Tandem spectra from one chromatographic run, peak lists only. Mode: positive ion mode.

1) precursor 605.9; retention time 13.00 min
130.0 21
135.0 17
159.0 27
198.0 16
201.0 80
227.0 100
266.0 43
294.9 16
310.9 21
334.0 21
336.9 23
505.9 17
538.8 15
603.5 16

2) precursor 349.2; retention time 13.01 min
120.1 21
124.0 27
130.0 18
218.0 20
226.0 21
232.1 10
306.1 16
322.2 23
333.2 11
349.2 100
349.6 7

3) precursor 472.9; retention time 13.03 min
133.0 36
135.0 84
141.0 27
150.1 30
161.0 24
197.1 23
201.0 100
227.0 25
228.0 26
230.9 27
240.9 28
308.9 24
471.3 29
471.4 25

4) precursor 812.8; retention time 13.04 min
150.1 77
151.1 15
227.0 100
266.0 15
338.9 14
362.9 19
420.9 17
430.9 20
472.9 27
540.9 30
541.0 15
581.0 16
608.9 29
676.9 15

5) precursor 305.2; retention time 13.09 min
91.1 40
94.0 3
177.3 16
187.1 25
212.1 6
212.2 62
213.2 22
219.0 12
239.0 9
246.2 20
278.2 22
305.2 100
305.2 26
305.5 13

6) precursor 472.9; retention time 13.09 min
133.0 20
135.0 50
159.0 20
170.1 16
201.0 100
203.0 21
227.0 19
266.0 17
358.9 20
370.9 17
393.9 18
442.2 15
472.8 15
473.2 16

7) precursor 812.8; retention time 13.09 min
150.1 70
159.0 24
227.0 100
336.9 19
362.9 48
404.9 31
430.9 22
472.9 42
514.9 24
540.9 69
542.9 46
608.9 40
676.9 28
812.5 23

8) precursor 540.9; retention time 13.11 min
128.0 6
130.0 9
135.0 9
150.1 7
159.0 18
174.9 6
201.0 100
202.0 8
209.0 6
227.0 20
244.9 6
310.9 10
398.9 6
400.9 5

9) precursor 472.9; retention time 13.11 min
130.0 27
135.0 10
159.0 51
198.0 21
200.9 12
201.0 100
227.0 11
264.9 12
272.9 11
293.1 9
336.9 10
349.2 9
433.2 9
473.3 10

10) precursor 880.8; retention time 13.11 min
159.0 18
227.0 73
336.9 19
337.9 14
362.9 26
472.9 25
540.9 36
541.9 17
608.9 100
634.9 18
676.9 34
739.3 14
799.8 15
878.7 14

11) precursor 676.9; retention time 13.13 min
159.0 14
201.0 31
227.0 42
242.9 12
268.9 8
336.9 100
404.9 85
405.9 15
430.9 18
472.9 40
476.9 9
498.9 14
540.9 15
650.9 10

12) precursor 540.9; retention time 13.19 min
135.0 9
159.0 13
162.9 6
201.0 100
227.0 21
243.0 5
268.8 5
310.9 7
314.9 6
315.9 5
416.9 5
430.9 8
483.2 5
488.8 7

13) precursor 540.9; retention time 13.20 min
137.1 6
159.0 17
201.0 100
202.0 11
227.0 10
258.9 5
271.0 5
293.9 5
336.9 7
366.9 8
378.9 4
390.9 5
402.9 5
455.2 4

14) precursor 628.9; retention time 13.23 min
159.0 28
216.9 17
220.9 27
227.0 78
288.9 100
290.9 19
292.9 19
380.9 17
424.9 20
448.8 17
462.9 20
536.8 19
560.8 31
628.6 17

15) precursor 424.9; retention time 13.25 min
154.9 24
161.1 26
214.9 89
221.9 21
232.9 100
250.9 30
262.9 21
264.9 25
319.4 21
338.9 27
345.2 23
345.3 26
354.9 24
367.2 26

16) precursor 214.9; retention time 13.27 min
90.9 24
96.9 61
114.9 21
124.9 20
126.0 21
140.9 68
146.9 30
158.9 100
162.0 27
166.4 24
186.1 24
191.9 25
195.0 31
200.9 29

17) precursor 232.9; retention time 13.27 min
96.9 38
112.9 37
125.9 20
126.0 34
134.9 29
140.9 77
146.9 35
156.9 22
158.9 100
163.0 27
165.9 22
173.9 23
182.4 20
228.9 26

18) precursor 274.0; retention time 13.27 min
140.9 26
158.9 100
160.9 18
162.9 11
186.9 11
191.0 12
198.9 12
202.0 14
210.9 12
211.9 12
231.4 11
231.9 20
232.9 14
260.9 11

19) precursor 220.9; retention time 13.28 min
114.9 52
116.9 88
118.9 48
132.9 55
134.9 48
153.0 100
153.9 51
159.0 48
160.0 57
167.4 53
176.9 48
180.9 50
187.4 50
190.9 56

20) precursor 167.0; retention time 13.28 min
98.5 86
114.9 49
115.0 71
126.0 58
137.0 71
141.0 81
149.0 71
163.0 100
165.1 51

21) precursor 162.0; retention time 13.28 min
89.7 34
91.1 42
99.0 45
106.0 40
107.1 39
109.0 42
117.9 37
120.1 36
121.0 37
134.1 83
134.9 34
135.1 100
136.9 40
149.1 42

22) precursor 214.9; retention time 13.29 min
96.9 33
96.9 28
112.9 61
114.9 25
116.9 27
126.0 25
130.9 49
132.9 25
140.9 100
142.9 26
158.9 39
172.9 27
178.9 29
191.9 26

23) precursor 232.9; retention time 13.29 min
100.0 36
112.9 49
123.9 33
130.9 43
140.9 78
146.9 35
158.9 73
170.9 30
171.0 33
172.9 37
176.9 100
193.4 29
205.9 32
212.9 32

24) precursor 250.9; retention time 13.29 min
158.9 100
161.0 40
162.9 36
163.9 38
166.9 49
168.9 51
186.9 60
191.9 37
194.9 47
195.4 46
202.5 41
207.0 38
219.9 37
230.9 39

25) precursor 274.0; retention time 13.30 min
118.9 30
140.9 90
158.9 100
176.9 35
177.4 32
189.9 29
192.9 43
194.9 29
212.4 31
212.9 45
219.9 42
233.9 30
242.9 31
256.9 29

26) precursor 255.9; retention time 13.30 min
96.9 38
130.9 43
140.9 100
147.4 26
151.0 25
158.9 98
162.4 31
165.9 28
174.9 26
176.9 55
187.9 33
195.0 40
203.9 28
235.4 26

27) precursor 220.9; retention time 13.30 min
98.0 58
123.1 44
126.9 52
132.9 50
134.9 77
137.9 44
140.0 48
146.9 46
153.0 100
160.9 67
175.4 48
178.9 48
183.0 47
194.9 50

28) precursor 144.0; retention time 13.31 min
98.0 40
100.0 31
104.0 100
104.0 33
105.5 23
122.0 41
123.5 20
124.0 46
132.0 67
132.0 5
134.0 34
137.0 38
142.0 9

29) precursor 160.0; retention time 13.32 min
101.9 82
103.9 49
110.0 54
116.0 46
117.0 44
119.0 58
135.9 63
136.9 43
138.9 51
141.9 50
145.1 46
146.1 100
147.1 59
148.0 46

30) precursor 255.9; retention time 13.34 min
112.9 42
114.9 35
140.9 100
142.9 30
143.9 27
158.9 70
172.9 30
176.9 56
177.9 29
187.9 28
191.9 48
213.9 43
214.9 32
221.9 44

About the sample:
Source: Homo sapiens
MS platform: maXis
Preparation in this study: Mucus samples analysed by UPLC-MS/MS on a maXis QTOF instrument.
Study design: Mucus samples from cystic fibrosis patients (paired lung and sinus), non-CF sinusitis patients and healthy controls were profiled by LC-MS/MS. The design allows comparing sample site (lung vs sinus) within patients.
This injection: material: sinus mucus
Project: CF sinusitis samples
